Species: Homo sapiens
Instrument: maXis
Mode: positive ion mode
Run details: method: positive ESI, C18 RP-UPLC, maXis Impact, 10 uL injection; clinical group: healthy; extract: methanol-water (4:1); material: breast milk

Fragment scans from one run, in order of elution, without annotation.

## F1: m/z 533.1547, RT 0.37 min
423.0769 = 2%
405.0690 = 2%
381.0688 = 5%
364.0938 = 2%
363.0955 = 9%
363.0619 = 5%
362.0959 = 100%
354.0917 = 2%
353.0916 = 43%
345.0883 = 2%
344.0860 = 11%
332.0821 = 5%
323.0779 = 4%
321.0502 = 9%
302.0731 = 3%
282.0664 = 2%
281.0699 = 26%
279.0381 = 7%
273.0654 = 2%
272.0657 = 37%
263.0590 = 29%
261.0284 = 8%
254.0523 = 3%
251.0597 = 4%
242.0559 = 4%
219.0171 = 3%
209.0470 = 2%
201.0094 = 2%
200.0439 = 27%
192.0398 = 2%
191.0376 = 39%
189.0088 = 2%
182.0326 = 21%
170.0337 = 3%
161.0271 = 2%
97.0280 = 2%

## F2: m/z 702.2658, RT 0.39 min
533.1599 = 1%
365.1061 = 16%
363.0971 = 6%
362.0965 = 100%
354.0945 = 1%
353.0905 = 13%
344.0884 = 2%
343.1237 = 6%
332.0853 = 1%
326.1135 = 2%
325.1123 = 16%
321.0504 = 2%
281.0695 = 6%
272.0649 = 8%
263.0598 = 3%
191.0368 = 2%
181.0681 = 2%
164.0627 = 2%
163.0593 = 41%
145.0496 = 12%
127.0396 = 4%
97.0279 = 2%

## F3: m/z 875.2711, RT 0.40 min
534.1528 = 1%
533.6569 = 4%
533.1531 = 13%
364.0948 = 2%
363.0984 = 10%
362.0966 = 100%
353.0916 = 5%
281.0690 = 1%

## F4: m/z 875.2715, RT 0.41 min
534.1628 = 2%
533.6561 = 5%
533.1548 = 12%
364.0963 = 2%
363.0989 = 8%
362.0964 = 100%
353.0931 = 3%
281.0686 = 1%
272.0633 = 2%

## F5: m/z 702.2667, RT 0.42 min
533.1506 = 2%
365.1048 = 14%
363.0984 = 4%
362.0966 = 100%
354.0933 = 1%
353.0906 = 16%
344.0875 = 4%
343.1226 = 5%
332.0869 = 1%
326.1180 = 2%
325.1134 = 19%
321.0466 = 2%
281.0716 = 7%
272.0640 = 7%
263.0594 = 3%
200.0417 = 1%
191.0361 = 2%
164.0628 = 3%
163.0602 = 40%
146.0535 = 1%
145.0491 = 14%
127.0386 = 3%

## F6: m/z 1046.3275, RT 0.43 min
535.1574 = 1%
534.6585 = 1%
534.1604 = 5%
533.6577 = 18%
533.1552 = 45%
366.1037 = 2%
365.1051 = 19%
364.0971 = 2%
363.0968 = 8%
362.0976 = 100%
360.1516 = 2%
353.0923 = 2%
343.1211 = 4%
325.1136 = 4%
163.0597 = 2%
145.0496 = 1%

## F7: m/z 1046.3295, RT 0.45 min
535.1564 = 1%
534.6603 = 2%
534.1584 = 8%
533.6570 = 16%
533.1536 = 47%
366.1080 = 2%
365.1059 = 14%
364.0938 = 2%
363.0988 = 8%
362.0968 = 100%
360.1470 = 1%
343.1252 = 3%
325.1126 = 4%
281.0715 = 1%
163.0590 = 6%

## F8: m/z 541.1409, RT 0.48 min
457.0592 = 5%
438.0386 = 6%
415.0597 = 6%
399.0541 = 8%
398.0391 = 14%
397.0928 = 5%
397.0418 = 36%
381.0403 = 5%
379.0357 = 37%
370.0746 = 10%
365.1068 = 5%
361.0808 = 5%
343.8487 = 7%
338.0313 = 6%
337.0201 = 32%
321.0070 = 5%
313.9606 = 5%
301.0084 = 7%
299.0022 = 5%
297.0164 = 6%
295.0101 = 18%
279.0372 = 8%
278.0110 = 10%
276.9995 = 100%
234.9880 = 26%
228.9822 = 11%
216.9817 = 10%
210.9739 = 5%
201.0237 = 6%
198.9658 = 10%
186.9583 = 5%
186.0802 = 5%
145.0463 = 18%
136.0795 = 6%
110.0584 = 8%
85.0308 = 8%

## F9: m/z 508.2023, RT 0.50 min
423.0861 = 3%
365.1021 = 17%
363.0502 = 2%
353.0926 = 4%
344.0806 = 3%
337.0962 = 3%
291.0340 = 3%
264.0610 = 6%
263.0605 = 2%
236.0593 = 3%
219.0184 = 3%
204.0812 = 4%
201.0506 = 3%
191.0385 = 5%
174.0401 = 3%
171.0050 = 2%
170.0779 = 3%
168.0609 = 5%
167.0883 = 7%
166.1628 = 2%
166.1261 = 3%
166.0846 = 98%
163.0598 = 13%
149.0572 = 10%
145.0453 = 2%
140.0723 = 2%
138.0568 = 3%
131.0575 = 4%
127.0441 = 3%
121.0794 = 4%
120.1361 = 2%
120.0795 = 100%
107.0468 = 6%
103.0613 = 3%
91.0376 = 6%
85.0248 = 3%

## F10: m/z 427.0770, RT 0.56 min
321.0493 = 13%
307.0330 = 7%
304.9497 = 5%
297.0493 = 17%
281.0509 = 7%
280.0406 = 16%
279.0366 = 100%
263.0237 = 6%
261.0253 = 66%
255.0408 = 5%
249.0213 = 6%
237.0307 = 26%
219.0171 = 29%
214.0186 = 5%
213.0096 = 9%
207.0114 = 5%
204.0296 = 8%
203.0325 = 5%
201.0026 = 23%
200.0373 = 6%
195.0124 = 11%
191.0383 = 17%
189.0082 = 23%
182.0309 = 5%
180.0686 = 5%
179.0275 = 8%
177.0144 = 5%
170.9939 = 12%
161.0338 = 5%
158.9923 = 9%
143.0018 = 5%
138.0329 = 6%
136.1195 = 5%
130.0495 = 5%
124.9908 = 6%
116.9860 = 5%

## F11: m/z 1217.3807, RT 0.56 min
877.3110 = 2%
876.2966 = 7%
874.2780 = 1%
729.1989 = 2%
709.2283 = 3%
709.1664 = 2%
708.2214 = 1%
705.2177 = 3%
704.7076 = 5%
704.2113 = 17%
702.2402 = 2%
606.1642 = 1%
603.1450 = 2%
535.6578 = 3%
535.1520 = 1%
534.6563 = 2%
534.1573 = 15%
533.6580 = 22%
533.1542 = 100%
512.1885 = 2%
433.0175 = 2%
387.0907 = 2%
366.1058 = 2%
365.1066 = 15%
364.0912 = 2%
363.1063 = 8%
362.0965 = 99%
360.1509 = 2%
353.0908 = 3%
344.1311 = 2%
343.1213 = 9%
326.1182 = 2%
325.1985 = 1%
325.1158 = 5%
204.0886 = 2%
163.0579 = 3%

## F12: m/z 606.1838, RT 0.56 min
511.1281 = 5%
436.1227 = 5%
435.1202 = 16%
408.0739 = 6%
382.0813 = 5%
369.0270 = 7%
365.1746 = 5%
365.1022 = 14%
364.0950 = 7%
362.0984 = 100%
354.0919 = 5%
353.0898 = 26%
346.9899 = 5%
344.0904 = 7%
334.1105 = 7%
321.0518 = 7%
304.1007 = 9%
292.1522 = 5%
281.0624 = 9%
279.0339 = 6%
273.0871 = 7%
272.0633 = 15%
265.0768 = 5%
264.0801 = 11%
264.0083 = 6%
263.0555 = 9%
261.0306 = 12%
260.1179 = 5%
242.0554 = 5%
219.0484 = 5%
200.0468 = 15%
158.9932 = 7%
152.0592 = 5%
105.1076 = 6%

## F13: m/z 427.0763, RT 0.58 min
362.0948 = 8%
321.0423 = 4%
297.0516 = 18%
291.0355 = 5%
282.0043 = 5%
280.0410 = 7%
279.0830 = 4%
279.0352 = 100%
274.0266 = 4%
263.0359 = 6%
262.0301 = 8%
261.0267 = 53%
257.1851 = 5%
237.0224 = 14%
225.0132 = 4%
221.0213 = 4%
219.0153 = 7%
217.0333 = 5%
207.0160 = 9%
203.0202 = 10%
201.0045 = 21%
195.0104 = 7%
191.0382 = 9%
189.0058 = 17%
182.9927 = 6%
177.0043 = 13%
171.0423 = 5%
170.9969 = 12%
165.0421 = 6%
163.1069 = 5%
161.0096 = 8%
159.0100 = 4%
144.9934 = 4%
141.9901 = 7%
135.1150 = 7%
98.9743 = 5%

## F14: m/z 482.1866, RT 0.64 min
332.0193 = 6%
331.0470 = 6%
279.0352 = 16%
271.9966 = 6%
264.0658 = 15%
262.0881 = 6%
260.9629 = 6%
259.0399 = 9%
255.0529 = 9%
253.0367 = 6%
248.0358 = 6%
243.0400 = 5%
225.0327 = 7%
207.0257 = 6%
205.0297 = 6%
201.0039 = 6%
191.0404 = 7%
189.0058 = 6%
182.9768 = 7%
179.0230 = 6%
176.0246 = 5%
174.9624 = 7%
159.0194 = 5%
157.9724 = 7%
155.0803 = 5%
142.0948 = 5%
141.0724 = 6%
140.1355 = 5%
140.0669 = 100%
96.0837 = 8%

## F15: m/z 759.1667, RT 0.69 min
663.1660 = 7%
606.1420 = 7%
604.1486 = 11%
603.1461 = 36%
587.0033 = 6%
586.4888 = 5%
531.3960 = 6%
529.5491 = 7%
514.1209 = 6%
510.8498 = 6%
485.1017 = 6%
484.1023 = 27%
483.1594 = 8%
483.1008 = 100%
481.7110 = 9%
459.1169 = 10%
441.0927 = 7%
437.0560 = 23%
436.0576 = 10%
435.0581 = 27%
422.5004 = 10%
419.0617 = 9%
417.0525 = 26%
399.0558 = 9%
397.8842 = 8%
393.0739 = 14%
392.3666 = 6%
351.0742 = 8%
339.0629 = 8%
333.0447 = 7%
321.1784 = 7%
321.0513 = 68%
280.0398 = 13%
279.0380 = 42%
261.0250 = 45%
196.0564 = 7%

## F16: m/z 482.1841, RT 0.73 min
467.0286 = 5%
369.3124 = 7%
365.1029 = 13%
362.1003 = 8%
337.1007 = 6%
331.9373 = 5%
322.9657 = 5%
320.9331 = 7%
313.0606 = 5%
307.0580 = 7%
289.0409 = 5%
283.0522 = 6%
280.0473 = 5%
275.1461 = 5%
269.0198 = 6%
265.0614 = 5%
263.9326 = 5%
262.0229 = 9%
261.0199 = 13%
255.1073 = 7%
245.9809 = 6%
243.0206 = 6%
243.0008 = 5%
237.9879 = 10%
229.0276 = 8%
223.0196 = 5%
219.0154 = 5%
214.9406 = 6%
213.0069 = 5%
207.0306 = 7%
201.0003 = 5%
189.0171 = 13%
181.9910 = 5%
172.9828 = 5%
165.0133 = 6%
140.0683 = 100%

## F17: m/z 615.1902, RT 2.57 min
578.5981 = 1%
568.8155 = 1%
530.0222 = 1%
493.8857 = 1%
476.8409 = 1%
457.9910 = 2%
452.8635 = 1%
450.4265 = 2%
443.0012 = 1%
440.0967 = 1%
431.8548 = 1%
372.8898 = 2%
358.9473 = 2%
339.1107 = 2%
338.1109 = 20%
337.1051 = 100%
322.8707 = 1%
312.9502 = 1%
307.1559 = 1%
302.0744 = 5%
301.0755 = 17%
280.1472 = 2%
249.0431 = 1%
226.1720 = 2%
213.1138 = 2%
160.9551 = 1%

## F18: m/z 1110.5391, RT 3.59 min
1107.5490 = 5%
1039.4995 = 5%
1039.2748 = 6%
1030.2715 = 7%
1025.5179 = 6%
1014.9553 = 5%
1014.2112 = 5%
1010.7419 = 5%
1010.2242 = 8%
1009.9697 = 5%
986.5000 = 5%
981.9601 = 6%
977.4559 = 8%
976.6895 = 5%
961.2118 = 6%
960.0723 = 5%
955.3715 = 5%
953.0554 = 6%
939.1772 = 6%
889.8337 = 7%
873.4878 = 5%
856.8751 = 5%
853.2122 = 4%
726.3693 = 5%
686.4191 = 6%
649.9861 = 5%
385.2464 = 7%
287.1794 = 32%
286.1782 = 100%
226.0874 = 5%
189.1214 = 8%
187.1408 = 5%
183.1489 = 15%

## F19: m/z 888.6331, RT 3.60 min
886.4266 = 4%
880.0993 = 4%
851.7330 = 4%
785.5703 = 4%
785.3569 = 5%
747.4119 = 4%
725.3563 = 4%
677.3370 = 4%
676.3303 = 5%
658.3094 = 4%
610.3079 = 4%
605.2986 = 4%
557.2871 = 4%
533.5659 = 4%
458.2210 = 7%
434.2102 = 4%
387.1766 = 4%
385.2420 = 4%
374.2046 = 4%
348.1567 = 5%
329.1778 = 4%
287.1808 = 12%
286.1749 = 100%
259.0958 = 7%
219.1136 = 11%
212.1443 = 8%
211.1427 = 31%
191.1149 = 15%
189.1218 = 5%
187.1420 = 5%
184.1492 = 12%
183.1493 = 20%
120.0815 = 21%

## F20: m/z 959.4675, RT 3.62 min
888.1766 = 3%
863.1431 = 1%
859.6740 = 2%
859.4075 = 3%
859.1579 = 2%
858.9008 = 5%
858.4483 = 3%
858.3980 = 5%
825.8940 = 2%
788.1219 = 2%
787.6102 = 2%
728.4143 = 2%
680.8160 = 2%
504.7605 = 2%
401.2394 = 2%
386.2488 = 3%
385.2465 = 5%
288.1851 = 3%
287.1782 = 14%
286.1763 = 100%
258.1058 = 1%
212.1495 = 3%
211.1443 = 18%
189.1246 = 6%
184.1524 = 2%
183.1494 = 20%
171.1131 = 4%
171.0737 = 2%
143.1178 = 2%

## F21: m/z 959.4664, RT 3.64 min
923.1269 = 2%
888.4183 = 3%
888.1534 = 2%
887.6781 = 2%
859.3892 = 3%
859.1509 = 2%
858.8962 = 4%
858.6619 = 3%
858.3987 = 5%
830.6309 = 2%
830.3719 = 3%
805.3494 = 2%
762.8582 = 2%
729.3443 = 3%
680.8104 = 2%
500.3112 = 2%
401.2411 = 2%
385.2504 = 7%
373.1786 = 2%
287.1769 = 16%
286.1768 = 100%
211.1427 = 27%
190.1257 = 2%
189.1225 = 4%
185.1491 = 2%
184.1507 = 3%
183.1496 = 28%
171.1130 = 2%

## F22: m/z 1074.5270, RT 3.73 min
1049.1660 = 2%
981.5165 = 2%
979.7698 = 3%
979.4581 = 7%
946.1186 = 2%
941.4189 = 2%
940.7507 = 3%
940.4205 = 4%
940.0973 = 4%
939.7758 = 3%
932.4457 = 2%
925.4734 = 3%
908.0744 = 3%
902.4219 = 2%
902.0631 = 4%
896.7548 = 2%
896.0561 = 3%
868.7293 = 6%
846.0411 = 5%
845.7325 = 3%
813.3671 = 3%
813.0284 = 2%
812.7031 = 5%
796.2909 = 2%
768.6548 = 2%
385.2433 = 12%
287.1776 = 16%
286.1757 = 100%
284.1610 = 3%
244.0936 = 5%
233.0794 = 3%
211.1459 = 14%
189.1263 = 3%
184.1541 = 4%
183.1496 = 24%
133.0617 = 2%

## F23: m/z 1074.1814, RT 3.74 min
1074.1962 = 2%
1012.1569 = 2%
982.7526 = 2%
979.4736 = 5%
979.1330 = 6%
978.7887 = 5%
946.4390 = 3%
945.7638 = 2%
940.4286 = 3%
940.1025 = 2%
902.7722 = 3%
902.0781 = 4%
900.4094 = 2%
897.0833 = 2%
846.0517 = 2%
845.7194 = 2%
804.0276 = 2%
775.0123 = 2%
676.3474 = 2%
668.2900 = 2%
547.8049 = 2%
401.2418 = 3%
386.2481 = 2%
385.2507 = 2%
315.1389 = 2%
288.1848 = 4%
287.1778 = 12%
286.1747 = 100%
284.1639 = 2%
244.0949 = 5%
233.0980 = 2%
213.0805 = 2%
211.1454 = 18%
189.1244 = 7%
183.1513 = 11%
80.9466 = 2%

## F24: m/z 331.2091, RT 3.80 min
331.2084 = 89%
329.2268 = 7%
314.1991 = 8%
311.1708 = 6%
296.9789 = 5%
277.1088 = 6%
268.0271 = 8%
247.0454 = 6%
239.0022 = 7%
223.9415 = 7%
223.0832 = 7%
217.0732 = 6%
212.1036 = 7%
209.0708 = 13%
202.8710 = 9%
169.0345 = 7%
150.0645 = 15%
149.0587 = 100%
127.0325 = 9%
123.0810 = 7%
105.0345 = 25%

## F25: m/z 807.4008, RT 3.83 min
801.4155 = 3%
735.3556 = 4%
733.8813 = 3%
679.0018 = 4%
635.3030 = 4%
629.2305 = 3%
623.0228 = 4%
557.8631 = 4%
533.2209 = 8%
529.4356 = 3%
529.1812 = 3%
516.2546 = 5%
507.0297 = 3%
404.2739 = 5%
385.2595 = 3%
383.2278 = 4%
364.1243 = 3%
303.1394 = 4%
302.1407 = 9%
292.0977 = 4%
288.1786 = 4%
287.1788 = 7%
286.1754 = 100%
277.1165 = 4%
244.1085 = 5%
217.0832 = 4%
211.1451 = 14%
203.0619 = 4%
192.0632 = 4%
189.1227 = 5%
187.1084 = 5%
185.1616 = 4%
183.1489 = 33%
159.1154 = 4%
116.0665 = 5%
101.0722 = 5%

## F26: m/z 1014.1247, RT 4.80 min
952.5344 = 14%
873.5513 = 16%
862.4872 = 28%
711.4097 = 15%
697.3766 = 18%
696.4118 = 20%
625.3655 = 16%
624.3613 = 23%
604.3322 = 22%
598.2980 = 27%
572.3207 = 16%
512.2894 = 16%
511.2882 = 41%
453.2468 = 20%
440.2526 = 22%
437.2578 = 20%
436.2548 = 22%
426.2325 = 20%
356.1926 = 16%
355.2351 = 37%
355.1816 = 15%
354.1815 = 43%
339.2043 = 14%
327.1669 = 22%
323.1729 = 48%
309.1601 = 18%
280.1667 = 15%
233.1273 = 23%
227.1761 = 16%
227.1191 = 18%
226.1564 = 14%
226.1191 = 100%
211.1429 = 23%
198.1232 = 19%
183.1484 = 37%
169.1317 = 20%

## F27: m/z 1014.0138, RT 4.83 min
953.5239 = 16%
952.5287 = 16%
946.5281 = 19%
890.0339 = 15%
873.5698 = 16%
862.4792 = 30%
729.3989 = 17%
697.3776 = 17%
625.3799 = 20%
624.3723 = 32%
598.3102 = 22%
572.3260 = 18%
565.3660 = 19%
552.3144 = 18%
533.3068 = 17%
511.2892 = 37%
470.2444 = 15%
453.2440 = 24%
448.2354 = 15%
436.2525 = 35%
355.2386 = 18%
354.1763 = 38%
327.1655 = 15%
323.1714 = 43%
309.1595 = 18%
243.1467 = 25%
227.1765 = 18%
227.1207 = 20%
226.1527 = 22%
226.1176 = 100%
211.1467 = 29%
205.1185 = 25%
198.1231 = 27%
183.1488 = 47%
169.1325 = 30%
115.0877 = 16%

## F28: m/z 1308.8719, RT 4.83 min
1144.6440 = 29%
1143.6489 = 37%
1053.6021 = 20%
1052.5979 = 24%
1051.6040 = 49%
952.5183 = 18%
873.5453 = 18%
863.4887 = 21%
862.4833 = 32%
727.9122 = 17%
697.3690 = 39%
663.4155 = 22%
625.3743 = 33%
624.3708 = 30%
572.8331 = 27%
572.3289 = 17%
552.3096 = 17%
511.2863 = 62%
453.2445 = 23%
440.2512 = 35%
436.2555 = 28%
426.2283 = 20%
422.2430 = 18%
396.2337 = 17%
355.2305 = 23%
355.1804 = 26%
354.1759 = 33%
327.1656 = 39%
323.1775 = 23%
242.1485 = 16%
226.1183 = 100%
211.1436 = 22%
205.1157 = 18%
198.1257 = 17%
197.1255 = 24%
183.1489 = 30%

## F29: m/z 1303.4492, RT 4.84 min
1144.6610 = 27%
1143.6620 = 59%
1053.6031 = 18%
1052.6074 = 44%
1051.5923 = 73%
999.5587 = 31%
952.5293 = 24%
905.4918 = 22%
887.4774 = 18%
784.9461 = 19%
697.3817 = 24%
625.3806 = 29%
624.3737 = 69%
598.2994 = 19%
577.3062 = 18%
572.3233 = 21%
511.2869 = 85%
483.3006 = 20%
453.2525 = 19%
436.2540 = 43%
426.2343 = 25%
415.2572 = 20%
355.2319 = 32%
354.1746 = 25%
339.1991 = 20%
327.1652 = 51%
323.1680 = 33%
309.1558 = 38%
297.1924 = 19%
280.1636 = 20%
252.1145 = 17%
226.1180 = 100%
211.1443 = 25%
183.1476 = 18%
115.0897 = 22%
101.0699 = 20%

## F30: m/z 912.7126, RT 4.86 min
905.4908 = 22%
873.5491 = 17%
730.4116 = 15%
696.4119 = 32%
625.3699 = 14%
624.3756 = 21%
622.3859 = 22%
600.3096 = 15%
598.2957 = 25%
565.3187 = 17%
511.2846 = 28%
485.2401 = 15%
464.2271 = 15%
454.2548 = 14%
453.2487 = 25%
437.2584 = 15%
436.2525 = 29%
426.2405 = 20%
398.2239 = 15%
379.2316 = 16%
356.1882 = 21%
355.2330 = 20%
354.1776 = 37%
325.1873 = 28%
323.1694 = 48%
280.1678 = 27%
228.1337 = 16%
227.1772 = 25%
226.1192 = 100%
212.1418 = 16%
211.1454 = 22%
205.1160 = 25%
199.1763 = 24%
198.1252 = 30%
197.1314 = 29%
183.1464 = 29%

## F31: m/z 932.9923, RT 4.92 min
829.4417 = 13%
776.4553 = 12%
624.3698 = 13%
566.3230 = 14%
533.2991 = 12%
511.2831 = 16%
507.2201 = 13%
480.3176 = 13%
473.2354 = 14%
453.2498 = 16%
436.2516 = 22%
421.2813 = 13%
410.2417 = 14%
387.1955 = 15%
367.2394 = 18%
366.1395 = 12%
354.1775 = 20%
340.1900 = 13%
340.1592 = 15%
339.2038 = 26%
325.1863 = 15%
324.2257 = 15%
323.1750 = 13%
282.1798 = 12%
268.1652 = 24%
233.1257 = 14%
226.1193 = 100%
217.1339 = 32%
211.1428 = 51%
204.0845 = 12%
198.1240 = 25%
183.1489 = 64%
169.1303 = 14%
136.0774 = 12%
115.0855 = 12%
101.0726 = 16%

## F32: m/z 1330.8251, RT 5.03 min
1144.6256 = 15%
1143.6405 = 18%
776.4507 = 15%
624.3701 = 20%
598.3064 = 14%
578.3031 = 15%
572.3294 = 11%
523.3258 = 10%
511.2849 = 22%
480.3168 = 14%
473.2357 = 23%
453.2443 = 20%
437.2547 = 15%
437.2181 = 18%
436.2516 = 48%
425.2508 = 12%
422.2438 = 11%
410.2346 = 32%
367.2364 = 21%
354.1746 = 12%
344.1938 = 17%
340.1774 = 13%
323.1678 = 12%
318.1452 = 24%
268.1637 = 16%
261.1207 = 11%
245.1263 = 19%
226.1546 = 12%
226.1177 = 100%
217.1315 = 13%
211.1446 = 23%
198.1239 = 23%
197.1268 = 11%
183.1502 = 44%
169.0949 = 24%
101.0745 = 14%

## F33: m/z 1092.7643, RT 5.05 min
697.3668 = 10%
629.3210 = 10%
625.3744 = 9%
624.3680 = 11%
598.2968 = 10%
578.3054 = 13%
572.8146 = 8%
511.2868 = 8%
480.3198 = 13%
473.2358 = 9%
453.2443 = 17%
437.2190 = 11%
436.2554 = 27%
410.2405 = 15%
367.2344 = 12%
354.1765 = 10%
344.1954 = 10%
340.1611 = 12%
327.1651 = 10%
323.1720 = 18%
318.1482 = 11%
309.1578 = 8%
268.1652 = 18%
245.1278 = 14%
227.1226 = 13%
226.1552 = 9%
226.1180 = 100%
217.1363 = 9%
211.1446 = 39%
198.1239 = 29%
197.1273 = 10%
183.1473 = 32%
169.1315 = 16%
169.0959 = 10%
136.0737 = 16%
120.0818 = 13%

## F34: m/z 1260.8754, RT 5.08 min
968.5669 = 12%
889.5444 = 12%
654.3747 = 13%
652.3365 = 13%
624.3767 = 21%
598.2990 = 22%
578.2960 = 20%
566.3332 = 16%
480.3168 = 18%
479.2581 = 16%
470.2384 = 15%
453.2438 = 27%
452.2773 = 12%
440.2644 = 13%
436.2516 = 43%
410.2388 = 21%
367.2286 = 15%
344.1961 = 19%
340.1620 = 25%
339.2033 = 18%
327.1649 = 16%
325.1857 = 13%
324.2239 = 27%
323.1722 = 23%
298.1725 = 14%
268.1679 = 20%
226.1561 = 20%
226.1174 = 100%
211.1425 = 61%
209.0948 = 15%
204.0857 = 14%
198.1207 = 20%
183.1471 = 29%
169.1321 = 16%
115.0847 = 13%
86.0998 = 18%

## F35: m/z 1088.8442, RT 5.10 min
776.4639 = 11%
716.3539 = 20%
677.4047 = 13%
624.3680 = 21%
598.3005 = 14%
473.2454 = 11%
470.2451 = 15%
453.2453 = 14%
440.2466 = 11%
436.2559 = 32%
410.2395 = 21%
367.2351 = 17%
342.1864 = 11%
340.1748 = 12%
327.1650 = 17%
325.1878 = 13%
324.2298 = 15%
323.1719 = 21%
282.1783 = 10%
268.1646 = 26%
261.1219 = 11%
257.1203 = 14%
245.1312 = 11%
233.1293 = 13%
227.1181 = 11%
226.1175 = 100%
217.1343 = 14%
211.1434 = 42%
199.1061 = 12%
198.1222 = 19%
197.1271 = 15%
183.1473 = 38%
169.1326 = 11%
136.0752 = 18%
129.1022 = 17%
110.0716 = 11%

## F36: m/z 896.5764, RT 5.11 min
813.4454 = 14%
776.4601 = 16%
716.3465 = 13%
629.3373 = 16%
624.3693 = 17%
550.3094 = 14%
507.2158 = 23%
480.3207 = 19%
471.2433 = 13%
453.2449 = 16%
436.2533 = 29%
410.2342 = 16%
388.1651 = 23%
354.1753 = 22%
335.1810 = 13%
323.1719 = 54%
322.1794 = 15%
318.1517 = 21%
282.1812 = 16%
268.1692 = 26%
245.1292 = 24%
243.1402 = 18%
233.1232 = 17%
227.1024 = 14%
226.1474 = 15%
226.1168 = 100%
217.1340 = 37%
212.1418 = 20%
211.1423 = 49%
209.0844 = 13%
198.1241 = 44%
183.1479 = 64%
136.0742 = 19%
129.1019 = 18%
120.0792 = 30%
115.0874 = 24%

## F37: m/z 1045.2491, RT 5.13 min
716.3582 = 12%
677.3956 = 11%
629.3322 = 9%
566.3320 = 9%
550.3373 = 12%
533.3033 = 10%
511.2848 = 13%
465.2116 = 12%
453.2450 = 16%
448.2322 = 9%
436.2498 = 24%
410.2361 = 25%
408.2609 = 11%
367.2315 = 11%
354.1771 = 13%
340.1869 = 14%
340.1617 = 15%
324.2277 = 16%
323.1707 = 18%
282.1827 = 14%
268.1611 = 9%
260.1081 = 13%
233.1244 = 11%
227.1223 = 11%
226.1525 = 17%
226.1178 = 100%
217.1351 = 10%
211.1425 = 23%
198.1224 = 20%
197.1266 = 11%
183.1483 = 40%
173.1253 = 9%
169.1355 = 10%
169.0975 = 12%
136.0761 = 13%
86.0953 = 10%

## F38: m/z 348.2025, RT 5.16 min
308.9461 = 5%
280.9764 = 7%
273.0740 = 5%
270.9352 = 5%
242.1183 = 5%
237.1009 = 5%
233.0772 = 6%
231.9753 = 11%
228.9641 = 5%
228.9082 = 5%
205.0148 = 5%
201.0749 = 8%
196.9404 = 7%
182.8747 = 11%
174.0901 = 8%
174.0427 = 5%
167.0205 = 5%
160.9936 = 6%
145.0013 = 7%
131.0071 = 6%
113.0588 = 100%
105.0028 = 5%

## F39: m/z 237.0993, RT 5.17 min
237.1012 = 100%
220.0950 = 13%
219.0927 = 37%
201.0786 = 8%
201.0030 = 6%
194.9036 = 5%
183.0788 = 6%
178.1176 = 8%
169.0519 = 6%
165.0562 = 7%
158.9917 = 6%
149.0103 = 5%
145.0852 = 7%
130.0860 = 6%
100.9911 = 6%
92.9949 = 5%

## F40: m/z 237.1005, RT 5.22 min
237.1025 = 100%
220.0945 = 7%
219.0907 = 11%
216.0239 = 6%
215.0206 = 5%
201.8646 = 7%
201.0812 = 11%
184.0097 = 5%
183.0654 = 7%
179.0035 = 9%
174.0262 = 6%
173.0091 = 5%
167.0217 = 5%
162.9719 = 5%
159.0182 = 8%
156.9484 = 6%
149.0128 = 5%
131.0516 = 5%
130.9968 = 6%
116.9819 = 5%
106.0365 = 6%
105.0331 = 6%
103.0550 = 5%
98.9768 = 5%
